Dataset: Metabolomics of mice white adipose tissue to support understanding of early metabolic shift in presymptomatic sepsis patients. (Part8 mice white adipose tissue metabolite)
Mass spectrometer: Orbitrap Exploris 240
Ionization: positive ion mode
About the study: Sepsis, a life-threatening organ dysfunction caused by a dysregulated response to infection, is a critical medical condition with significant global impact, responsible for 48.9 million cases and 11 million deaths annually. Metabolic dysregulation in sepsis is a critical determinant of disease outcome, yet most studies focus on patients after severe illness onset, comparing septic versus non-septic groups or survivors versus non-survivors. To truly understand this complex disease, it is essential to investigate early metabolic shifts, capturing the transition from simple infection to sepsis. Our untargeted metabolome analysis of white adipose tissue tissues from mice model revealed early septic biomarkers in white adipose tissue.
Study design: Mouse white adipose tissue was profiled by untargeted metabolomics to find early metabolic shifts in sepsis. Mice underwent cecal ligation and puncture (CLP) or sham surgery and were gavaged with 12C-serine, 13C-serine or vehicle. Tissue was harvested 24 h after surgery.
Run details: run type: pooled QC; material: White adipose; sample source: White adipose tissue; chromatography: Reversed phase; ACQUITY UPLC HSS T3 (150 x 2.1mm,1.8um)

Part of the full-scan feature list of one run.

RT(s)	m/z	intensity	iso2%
844	394.352	7.1e4	-
844	303.289	2.8e5	-
844	670.233	2.2e5	-
844	568.442	9.4e4	-
845	408.368	2.4e5	-
845	391.342	1.0e5	-
846	469.295	9.6e4	-
846	477.301	7.4e4	-
846	565.855	7.3e4	-
847	633.280	8.7e4	-
848	364.342	1.8e5	-
848	518.369	1.1e5	-
848	557.348	1.0e5	-
848	347.316	1.5e5	-
848	192.008	7.0e4	-
850	524.416	7.8e4	-
850	297.279	1.9e5	-
850	655.262	1.7e5	-
850	337.272	8.4e4	-
850	187.096	7.0e4	-
851	199.133	7.2e4	-
852	548.452	1.9e5	-
852	193.159	7.1e4	-
854	119.086	8.1e4	-
854	477.301	7.5e4	-
855	579.361	7.9e4	-
855	601.374	7.8e4	-
855	684.203	7.2e4	-
856	549.455	8.3e4	-
856	804.489	7.2e4	-
856	285.206	7.1e4	-
857	631.392	9.4e4	-
857	491.309	9.2e4	-
857	554.410	8.7e4	-
858	213.160	7.4e4	-
858	172.170	7.1e4	-
859	193.122	8.6e4	-
859	215.126	7.5e4	-
859	422.311	7.5e4	-
860	609.380	8.0e4	-
